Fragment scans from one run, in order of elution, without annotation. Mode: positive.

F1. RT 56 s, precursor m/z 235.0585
Dominant (>50%): [121.065; 198.931; 202.071; 216.162; 216.943]
Major (15-50%): [105.034; 107.051; 132.081; 149.059; 171.091; 178.085; 197.012; 217.074; 220.132]

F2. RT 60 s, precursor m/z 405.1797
Dominant (>50%): [217.075; 245.070]
Major (15-50%): [199.065; 235.086; 263.080]
Minor (4-15%): [181.054; 188.070; 218.078; 227.059; 233.070; 246.075; 261.053; 264.081; 341.160]

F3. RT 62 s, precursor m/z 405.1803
Dominant (>50%): [217.076; 245.071]
Major (15-50%): [199.065; 235.087; 263.081]
Minor (4-15%): [143.108; 163.076; 181.053; 188.073; 218.079; 227.059; 236.090; 246.074; 341.162]

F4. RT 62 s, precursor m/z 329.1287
Dominant (>50%): [149.061]
Major (15-50%): [105.034; 187.029; 205.038]
Minor (4-15%): [163.038; 169.018; 199.066; 217.075; 223.049; 253.158; 277.158]
Trace (<4%): [150.065; 179.060; 265.159]

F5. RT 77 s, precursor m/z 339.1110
Dominant (>50%): [337.105]
Major (15-50%): [105.035]
Minor (4-15%): [139.039; 163.078; 181.085; 183.101; 229.041; 234.953; 257.030; 270.924; 290.896; 323.197; 339.111]
Trace (<4%): [258.965]

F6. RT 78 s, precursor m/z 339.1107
Dominant (>50%): [337.106]
Minor (4-15%): [105.035; 136.076; 139.041; 163.076; 181.087; 183.100; 215.025; 295.924; 308.908; 339.114]
Trace (<4%): [217.077; 219.057; 323.197]

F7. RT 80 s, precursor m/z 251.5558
Dominant (>50%): [234.952]
Major (15-50%): [216.942]
Minor (4-15%): [105.035; 110.073; 123.044; 128.987; 139.040; 197.009; 198.931; 203.058; 215.022; 227.022; 229.038; 235.950]

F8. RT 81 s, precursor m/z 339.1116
Dominant (>50%): [337.105]
Minor (4-15%): [105.035; 139.041; 163.079; 181.086; 183.101; 258.964; 295.918; 337.172]
Trace (<4%): [136.077; 258.033; 263.044; 269.918; 313.929]

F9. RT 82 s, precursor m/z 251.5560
Dominant (>50%): [234.952]
Major (15-50%): [139.039; 216.940]
Minor (4-15%): [123.044; 174.987; 183.032; 197.010; 198.931; 200.946; 203.060; 215.025; 227.023; 235.949; 245.034]

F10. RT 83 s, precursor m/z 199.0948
Dominant (>50%): [174.984; 176.981]
Major (15-50%): [138.965; 140.959; 156.974; 158.971; 192.990; 194.991]
Minor (4-15%): [97.009; 105.037; 106.991; 125.002; 175.971; 197.012]

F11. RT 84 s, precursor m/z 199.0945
Dominant (>50%): [174.983; 176.981]
Major (15-50%): [138.964; 156.976; 158.972; 194.989]
Minor (4-15%): [105.039; 106.992; 125.001; 140.962; 151.043; 170.965; 175.982; 197.013]

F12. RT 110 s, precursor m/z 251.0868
Dominant (>50%): [234.951]
Major (15-50%): [216.943]
Minor (4-15%): [174.985; 197.015; 198.933; 215.024]
Trace (<4%): [84.960; 105.036; 105.071; 125.072; 179.003; 192.103; 202.015; 235.956]

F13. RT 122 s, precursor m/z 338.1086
Dominant (>50%): [338.110]
Major (15-50%): [120.081; 206.116; 290.899; 294.920; 312.931]
Minor (4-15%): [105.034; 185.081; 215.025; 269.921; 295.920; 308.905; 314.930]

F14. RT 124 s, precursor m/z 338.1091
Dominant (>50%): [312.928; 338.107]
Major (15-50%): [120.081; 185.081; 199.033; 206.118; 215.025; 294.916; 317.937]
Minor (4-15%): [193.102; 257.068; 290.894; 314.929; 336.148]

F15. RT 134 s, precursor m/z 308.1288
Dominant (>50%): [215.071; 308.129]
Minor (4-15%): [70.067; 94.066; 169.065; 187.076; 197.062; 215.026; 216.075; 261.069]
Trace (<4%): [106.066; 137.059; 167.070; 286.931]

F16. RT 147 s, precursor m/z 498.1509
Dominant (>50%): [185.081]
Major (15-50%): [153.055]
Minor (4-15%): [133.050; 154.062; 167.071; 170.058; 186.085; 194.057; 197.081; 209.080; 227.091; 281.100; 317.085]
Trace (<4%): [259.067]

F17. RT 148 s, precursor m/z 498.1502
Dominant (>50%): [185.081]
Major (15-50%): [153.056]
Minor (4-15%): [115.040; 154.062; 170.058; 186.084; 194.057; 197.081; 209.082; 227.091; 259.066; 317.084; 403.091]
Trace (<4%): [268.070]

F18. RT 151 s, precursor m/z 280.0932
Dominant (>50%): [108.045; 124.088; 204.044]
Major (15-50%): [92.050; 156.012; 213.114]
Minor (4-15%): [95.061; 110.061; 122.072; 125.090; 153.055; 185.082; 186.034; 205.046]

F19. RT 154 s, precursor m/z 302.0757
Dominant (>50%): [132.081; 159.093]
Major (15-50%): [144.081; 146.060; 188.071]
Minor (4-15%): [121.066; 130.067; 170.059; 185.080; 263.179; 264.177; 282.190; 287.139; 300.202]

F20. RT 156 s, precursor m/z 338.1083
Dominant (>50%): [294.917; 338.113]
Major (15-50%): [120.080; 137.059; 144.103; 183.078; 215.061; 235.145; 238.037; 266.035; 312.926; 318.173; 319.168; 336.227]

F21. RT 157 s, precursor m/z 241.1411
Dominant (>50%): [241.142]
Major (15-50%): [105.036; 110.978; 126.056; 199.065; 217.076]
Minor (4-15%): [128.987; 146.997; 148.111; 165.139; 171.033; 179.072; 181.053; 226.074]

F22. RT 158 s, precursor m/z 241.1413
Dominant (>50%): [241.141]
Major (15-50%): [110.976; 126.056; 128.985; 217.075]
Minor (4-15%): [105.036; 121.065; 152.131; 181.053; 195.148; 199.067; 215.060; 225.165; 233.068]

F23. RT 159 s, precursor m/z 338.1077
Dominant (>50%): [234.124; 338.110]
Major (15-50%): [95.052; 98.977; 136.076; 148.079; 174.094; 199.062; 243.053; 261.069; 280.126; 294.919; 312.929; 336.218]

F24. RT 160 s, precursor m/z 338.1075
Dominant (>50%): [234.124; 338.108]
Major (15-50%): [125.060; 136.074; 156.012; 195.038; 225.124; 243.054; 249.160; 261.064; 280.127; 294.920; 312.932; 336.173]

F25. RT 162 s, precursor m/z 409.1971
Dominant (>50%): [391.192; 409.192]
Major (15-50%): [392.199; 407.189]
Minor (4-15%): [124.040; 137.063; 268.082; 339.110; 347.166]
Trace (<4%): [109.029; 195.032; 215.060; 261.065; 343.145]

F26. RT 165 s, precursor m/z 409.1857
Dominant (>50%): [124.040; 409.188]
Major (15-50%): [106.029; 109.029; 268.082; 391.193; 407.187]
Minor (4-15%): [85.030; 195.032; 227.125; 248.127; 250.073; 339.112; 392.197]

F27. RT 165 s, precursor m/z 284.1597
Dominant (>50%): [177.139; 247.144; 265.144]
Major (15-50%): [144.066; 156.138; 172.062; 191.155; 195.034; 219.150; 223.143; 237.159; 248.146; 266.145; 284.156]

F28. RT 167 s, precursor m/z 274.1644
Dominant (>50%): [114.055; 234.952]
Major (15-50%): [142.049; 172.076; 202.086; 216.940; 252.961; 256.135]
Minor (4-15%): [93.045; 144.081; 160.061; 198.930; 226.179; 245.029]

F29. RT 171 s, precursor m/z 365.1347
Dominant (>50%): [365.136]
Major (15-50%): [136.078; 167.035; 207.068; 223.027; 233.073; 241.036; 346.981]
Minor (4-15%): [120.080; 157.049; 179.071; 203.081; 215.060; 345.176]

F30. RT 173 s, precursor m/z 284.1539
Dominant (>50%): [265.141]
Major (15-50%): [223.024; 266.143; 284.154]
Minor (4-15%): [98.977; 137.061; 137.100; 149.060; 177.140; 205.018; 241.041; 265.192; 282.134; 282.170]

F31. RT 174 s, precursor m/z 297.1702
Dominant (>50%): [297.170]
Major (15-50%): [261.158; 279.169]
Minor (4-15%): [136.075; 179.117; 181.050; 193.044; 223.028; 233.163; 237.035; 241.037; 251.176; 262.163; 295.155]

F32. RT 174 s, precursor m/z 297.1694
Dominant (>50%): [297.170]
Major (15-50%): [233.165; 261.160; 279.169]
Minor (4-15%): [179.116; 181.049; 193.043; 205.169; 215.022; 223.026; 237.036; 241.037; 262.163; 295.150]

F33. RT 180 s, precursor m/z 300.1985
Dominant (>50%): [231.053; 249.064]
Major (15-50%): [102.091; 202.108; 213.043]
Minor (4-15%): [86.098; 123.117; 145.049; 159.065; 175.027; 193.039; 195.033; 216.124; 232.057]

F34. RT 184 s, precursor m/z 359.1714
Dominant (>50%): [217.074; 235.084]
Major (15-50%): [199.063; 233.069]
Minor (4-15%): [105.033; 163.073; 177.068; 181.052; 211.074; 215.059; 218.079; 236.089; 253.093; 359.173]

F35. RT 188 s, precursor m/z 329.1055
Dominant (>50%): [98.976; 149.060]
Major (15-50%): [105.034; 116.986; 159.080; 167.070; 177.007; 249.111; 327.173]
Minor (4-15%): [107.048; 137.058; 158.996; 181.050; 187.074]

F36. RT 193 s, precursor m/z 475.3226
Dominant (>50%): [475.322]
Major (15-50%): [454.188; 472.199; 473.202]
Minor (4-15%): [206.116; 455.190]
Trace (<4%): [158.083; 171.091; 251.125; 390.223; 408.238; 456.188; 472.279; 473.277]

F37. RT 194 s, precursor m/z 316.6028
Dominant (>50%): [149.059]
Major (15-50%): [105.034]
Minor (4-15%): [98.976; 106.037; 107.049; 110.976; 150.063; 159.081; 167.069; 181.050; 187.074; 247.083; 249.111; 285.100]

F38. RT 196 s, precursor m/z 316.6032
Dominant (>50%): [149.060]
Major (15-50%): [98.976; 105.034; 159.088; 167.071; 249.111]
Minor (4-15%): [110.976; 116.986; 128.985; 132.081; 146.996; 150.063; 181.048; 187.074]

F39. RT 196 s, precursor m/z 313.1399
Dominant (>50%): [149.059]
Major (15-50%): [105.034; 293.185; 311.194]
Minor (4-15%): [150.062; 161.063; 163.028; 167.069; 181.048; 207.055; 225.090; 251.079; 291.128; 313.140]

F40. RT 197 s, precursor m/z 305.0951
Dominant (>50%): [164.070; 181.049]
Major (15-50%): [98.976; 110.975; 136.076; 138.090; 159.079; 162.091; 167.068; 182.051; 237.025; 247.082; 289.140; 290.212]

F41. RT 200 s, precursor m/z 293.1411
Dominant (>50%): [185.083]
Major (15-50%): [186.089; 215.021]
Minor (4-15%): [105.035; 107.049; 133.064; 136.062; 137.046; 160.991; 197.012; 275.135; 291.120]
Trace (<4%): [153.089; 181.050]

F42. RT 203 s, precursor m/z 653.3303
Dominant (>50%): [653.330]
Major (15-50%): [337.103]
Minor (4-15%): [338.105]
Trace (<4%): [89.061; 133.085; 151.039; 181.049; 267.155; 268.157; 309.163; 369.221; 407.162; 407.203; 409.218]

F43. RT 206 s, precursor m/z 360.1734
Dominant (>50%): [163.074; 245.068; 263.078; 357.667; 360.173]
Major (15-50%): [99.045; 105.033; 207.052; 227.058; 251.078; 303.138; 319.105; 331.169; 347.164]

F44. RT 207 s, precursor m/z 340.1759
Dominant (>50%): [251.078; 337.670; 340.176]
Major (15-50%): [89.060; 105.033; 133.085; 163.076; 181.039; 207.054; 233.065; 277.094; 315.658; 338.103; 338.168]

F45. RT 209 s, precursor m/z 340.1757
Dominant (>50%): [105.033; 163.074; 164.071; 224.127; 245.068; 338.162; 340.177]
Major (15-50%): [124.076; 136.076; 165.074; 181.049; 251.077; 263.079; 338.104]

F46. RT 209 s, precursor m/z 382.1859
Dominant (>50%): [382.186]
Major (15-50%): [245.068; 305.154; 331.169; 347.164; 349.180; 379.174; 379.679; 380.181]
Minor (4-15%): [99.044; 207.053; 261.130; 263.078; 303.138]

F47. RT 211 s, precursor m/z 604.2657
Dominant (>50%): [263.078; 415.160]
Major (15-50%): [245.068; 416.164]
Minor (4-15%): [227.057; 264.081; 417.165; 433.170]
Trace (<4%): [246.071; 265.081; 281.088; 419.153]

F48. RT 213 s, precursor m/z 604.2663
Dominant (>50%): [263.078; 415.160]
Major (15-50%): [245.068; 416.164]
Minor (4-15%): [227.057; 264.081; 281.087; 417.165; 433.170]
Trace (<4%): [246.071; 265.080; 267.070; 307.148; 419.154]

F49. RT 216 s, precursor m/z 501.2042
Dominant (>50%): [501.204]
Major (15-50%): [107.049; 268.094]
Minor (4-15%): [158.995; 177.006; 185.045; 291.089; 309.098; 355.118; 498.247]
Trace (<4%): [108.052; 133.065; 225.042; 259.090]

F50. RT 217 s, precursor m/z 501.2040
Dominant (>50%): [501.204]
Minor (4-15%): [89.060; 107.048; 133.086; 211.072; 268.093; 291.086; 341.121; 498.249; 499.246]
Trace (<4%): [158.996; 253.085; 312.095; 499.204]

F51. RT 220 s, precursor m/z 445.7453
Dominant (>50%): [233.076]
Minor (4-15%): [234.079]
Trace (<4%): [87.044; 89.060; 99.043; 133.085; 149.058; 235.083; 391.190; 393.205; 435.213; 437.229]

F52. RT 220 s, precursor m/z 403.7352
Dominant (>50%): [89.060; 133.085; 285.062]
Major (15-50%): [105.033; 149.058; 177.111; 197.012; 207.052; 215.022; 230.066; 233.071; 251.079; 267.052; 277.094]

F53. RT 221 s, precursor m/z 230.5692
Dominant (>50%): [105.033; 215.020]
Major (15-50%): [149.059; 178.999; 197.010]
Minor (4-15%): [77.039; 95.049; 106.037; 150.062; 160.990; 163.026; 198.013; 216.024]
Trace (<4%): [117.000]

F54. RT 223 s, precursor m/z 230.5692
Dominant (>50%): [105.033; 215.020]
Major (15-50%): [149.059; 160.990; 179.000; 197.010]
Minor (4-15%): [77.039; 95.049; 106.037; 150.062; 163.026; 198.014; 216.023]
Trace (<4%): [181.037]

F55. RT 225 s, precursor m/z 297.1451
Dominant (>50%): [107.048; 132.055; 133.064; 197.010; 199.073; 211.073; 215.019; 237.088]
Major (15-50%): [131.048; 179.000; 223.073; 229.072; 247.083; 279.135]

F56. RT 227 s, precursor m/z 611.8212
Dominant (>50%): [608.310; 608.812; 611.820]
Major (15-50%): [437.230; 609.312]
Minor (4-15%): [89.060; 133.085; 217.103; 261.128; 305.153; 349.179; 393.205; 481.257; 609.813]

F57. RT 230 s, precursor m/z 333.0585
Dominant (>50%): [149.059]
Major (15-50%): [105.033; 257.125; 333.058]
Minor (4-15%): [137.059; 150.061; 209.064; 229.132; 243.111; 251.077; 285.121; 331.147; 331.205]
Trace (<4%): [138.092]

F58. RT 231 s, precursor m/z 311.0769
Dominant (>50%): [156.075]
Major (15-50%): [92.049; 108.044; 156.010; 311.077]
Minor (4-15%): [141.052; 154.060; 155.067; 157.078; 173.057; 218.021; 245.100]
Trace (<4%): [127.049; 230.077]

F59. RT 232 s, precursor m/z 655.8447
Dominant (>50%): [652.335; 652.836; 655.845]
Major (15-50%): [437.230; 653.337]
Minor (4-15%): [89.060; 133.085; 261.128; 305.153; 349.178; 393.204; 481.256; 525.279; 653.839]

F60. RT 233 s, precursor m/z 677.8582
Dominant (>50%): [674.849; 677.858]
Major (15-50%): [674.348; 675.350]
Minor (4-15%): [89.060; 133.085; 261.127; 305.153; 349.179; 393.204; 437.230; 481.256; 525.282; 675.851]

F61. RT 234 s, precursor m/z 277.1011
Dominant (>50%): [234.949; 277.101]
Major (15-50%): [98.975; 107.050; 123.079; 133.064; 146.057; 188.069; 204.137; 211.071; 216.939; 252.959]
Minor (4-15%): [137.094; 159.087]

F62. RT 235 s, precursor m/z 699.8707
Dominant (>50%): [699.870]
Major (15-50%): [696.360; 696.862; 697.363]
Minor (4-15%): [89.060; 133.085; 261.128; 305.153; 349.179; 393.203; 437.230; 481.256; 525.281; 697.863]

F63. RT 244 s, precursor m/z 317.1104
Dominant (>50%): [107.049; 149.058]
Major (15-50%): [98.975; 105.033; 158.995; 177.005; 201.003]
Minor (4-15%): [116.984; 134.995; 150.062; 182.995; 189.005; 219.014; 267.087]

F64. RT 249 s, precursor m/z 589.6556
Dominant (>50%): [343.160]
Major (15-50%): [89.059; 133.084; 344.163]
Minor (4-15%): [177.109; 305.153; 349.178; 393.203; 437.228; 466.226; 467.232; 481.253; 525.281; 569.305]

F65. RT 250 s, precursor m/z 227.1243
Dominant (>50%): [152.029]
Major (15-50%): [93.069; 95.085; 105.033; 107.049; 143.025; 144.040; 145.099; 161.035; 165.036; 174.984; 184.966]
Minor (4-15%): [163.111; 172.043]

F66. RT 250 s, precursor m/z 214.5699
Dominant (>50%): [152.029]
Major (15-50%): [143.025; 161.033; 165.037]
Minor (4-15%): [84.959; 105.035; 134.017; 163.041; 165.067; 172.045; 173.049]
Trace (<4%): [159.034; 181.049; 211.072]

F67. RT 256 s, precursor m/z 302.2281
Dominant (>50%): [85.028]
Major (15-50%): [243.156; 302.231]
Minor (4-15%): [81.070; 86.031; 123.116; 130.999; 144.099; 149.011; 191.057; 209.068; 244.157]
Trace (<4%): [167.018; 247.090]

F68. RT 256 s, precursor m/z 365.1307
Dominant (>50%): [363.173; 363.208; 365.132]
Major (15-50%): [121.101; 165.088; 167.068; 181.047; 195.097; 209.112; 249.144; 267.152; 347.179; 347.230; 349.191]

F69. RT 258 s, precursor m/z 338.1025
Dominant (>50%): [336.181]
Major (15-50%): [335.177]
Minor (4-15%): [85.028; 120.080; 133.100; 176.069; 294.916; 306.201; 321.248; 336.245; 338.102]
Trace (<4%): [105.069; 107.086; 195.136]

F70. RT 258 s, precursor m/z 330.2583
Dominant (>50%): [149.058; 209.115]
Major (15-50%): [105.032; 125.058]
Minor (4-15%): [95.086; 99.080; 109.101; 127.111; 142.157; 155.105; 163.110; 181.120; 191.103; 277.177]

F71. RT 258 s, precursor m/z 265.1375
Dominant (>50%): [215.021; 249.143; 265.137]
Major (15-50%): [91.055; 93.068; 95.087; 105.030; 105.069; 116.984; 121.062; 179.000; 215.057; 231.087; 261.100]

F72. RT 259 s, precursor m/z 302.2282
Dominant (>50%): [85.028]
Major (15-50%): [243.155; 302.228]
Minor (4-15%): [144.101]
Trace (<4%): [81.072; 86.031; 123.114; 129.077; 133.100; 145.101; 159.136; 244.158]

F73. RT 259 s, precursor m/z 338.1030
Dominant (>50%): [336.181]
Major (15-50%): [335.178]
Minor (4-15%): [95.049; 105.033; 130.063; 131.084; 167.069; 290.207; 306.203; 319.230; 321.248; 336.247; 338.104]
Trace (<4%): [176.065]

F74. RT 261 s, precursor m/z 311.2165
Dominant (>50%): [149.058; 211.072]
Major (15-50%): [105.032; 105.069; 107.084; 123.079; 125.058; 125.096; 127.111; 147.116; 149.095; 163.111; 183.080; 309.164]

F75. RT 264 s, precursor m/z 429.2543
Dominant (>50%): [427.240; 429.254]
Trace (<4%): [128.143; 145.099; 159.114; 213.160; 231.051; 249.061; 263.075; 353.240; 354.246; 417.243; 417.745; 426.215]

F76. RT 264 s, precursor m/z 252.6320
Dominant (>50%): [105.032; 182.048]
Major (15-50%): [107.085; 131.086; 134.043; 163.074; 223.113]
Minor (4-15%): [105.069; 119.083; 143.084; 145.099; 159.033; 165.020; 203.100]

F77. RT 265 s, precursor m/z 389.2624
Dominant (>50%): [107.085; 119.085; 125.095; 133.100; 145.099; 147.115; 157.086; 159.115; 161.131; 197.129; 209.131; 245.136; 323.231; 357.271]

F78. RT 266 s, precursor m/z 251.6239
Dominant (>50%): [182.047]
Major (15-50%): [134.044; 165.022; 231.110]
Minor (4-15%): [81.070; 105.069; 133.097; 136.045; 159.115; 183.048; 194.043; 200.110; 222.108; 234.949]

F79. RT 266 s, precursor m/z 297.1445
Dominant (>50%): [277.223; 295.233]
Major (15-50%): [135.042; 225.087; 249.229]
Minor (4-15%): [91.054; 105.034; 107.048; 120.056; 129.069; 133.062; 166.143; 215.019; 278.227]

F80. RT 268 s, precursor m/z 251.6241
Dominant (>50%): [134.045; 182.047]
Major (15-50%): [145.097; 165.021; 193.167; 231.089; 235.178]
Minor (4-15%): [105.071; 107.087; 167.023; 183.048; 184.047; 217.071; 231.111]

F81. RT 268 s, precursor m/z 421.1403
Dominant (>50%): [421.140]
Major (15-50%): [369.236; 419.236]
Minor (4-15%): [149.131; 229.141; 269.102; 269.171; 323.234; 341.241; 351.225; 370.238; 387.248]
Trace (<4%): [155.104; 159.116]

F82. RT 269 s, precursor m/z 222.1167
Dominant (>50%): [134.095]
Major (15-50%): [130.999; 149.011; 213.077]
Minor (4-15%): [91.055; 93.070; 107.085; 112.990; 117.068; 119.073; 146.096; 167.024; 185.044; 189.044]

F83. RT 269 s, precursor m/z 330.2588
Dominant (>50%): [158.152]
Major (15-50%): [149.058; 170.115]
Minor (4-15%): [81.070; 83.086; 105.033; 109.100; 123.115; 140.141; 152.105; 156.172; 159.156; 188.126; 312.249]

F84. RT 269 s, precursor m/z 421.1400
Dominant (>50%): [421.140]
Major (15-50%): [323.232; 341.242; 369.236; 387.247; 419.235]
Minor (4-15%): [147.115; 149.131; 229.139; 269.168; 351.227; 370.237; 419.198; 419.277]

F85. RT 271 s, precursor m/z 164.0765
Dominant (>50%): [105.034]
Major (15-50%): [77.039; 95.049]
Minor (4-15%): [106.036]
Trace (<4%): [78.043; 96.052]

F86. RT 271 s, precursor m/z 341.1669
Dominant (>50%): [105.033; 197.010; 215.019]
Major (15-50%): [85.029; 160.990; 163.072; 179.000; 295.082; 313.090]
Minor (4-15%): [107.085; 119.084; 145.099; 147.113; 159.114]

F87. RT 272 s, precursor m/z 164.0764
Dominant (>50%): [105.034]
Major (15-50%): [77.039; 95.048]
Minor (4-15%): [106.036]
Trace (<4%): [78.041; 91.053; 96.050]

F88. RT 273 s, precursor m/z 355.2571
Dominant (>50%): [355.257]
Major (15-50%): [93.070; 105.068; 107.085; 119.084; 131.085; 133.100; 135.115; 145.100; 147.115; 153.125; 157.099; 159.115; 213.161]

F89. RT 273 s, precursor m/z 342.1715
Dominant (>50%): [105.032; 197.009; 215.020]
Major (15-50%): [105.069; 131.084; 145.099; 159.114; 160.991; 163.072; 178.999; 295.082; 313.090]
Minor (4-15%): [119.084; 213.159]

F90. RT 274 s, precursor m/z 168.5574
Dominant (>50%): [84.959; 105.033]
Major (15-50%): [77.039; 95.048; 133.016]
Minor (4-15%): [56.967; 102.970; 112.991; 115.005; 120.978; 130.999; 149.009; 151.024]

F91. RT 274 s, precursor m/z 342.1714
Dominant (>50%): [197.010; 215.019]
Major (15-50%): [105.033; 107.085; 145.100; 160.990; 163.073; 178.999; 213.159; 233.066; 295.080; 313.088]
Minor (4-15%): [105.068; 131.084]

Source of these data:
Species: Homo sapiens
MS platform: impact
Material: Stool
Method: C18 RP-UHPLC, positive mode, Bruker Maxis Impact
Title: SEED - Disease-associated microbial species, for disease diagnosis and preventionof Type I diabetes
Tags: SEED Grants, GNPS, Metabolomics, Type 1 Diabetes
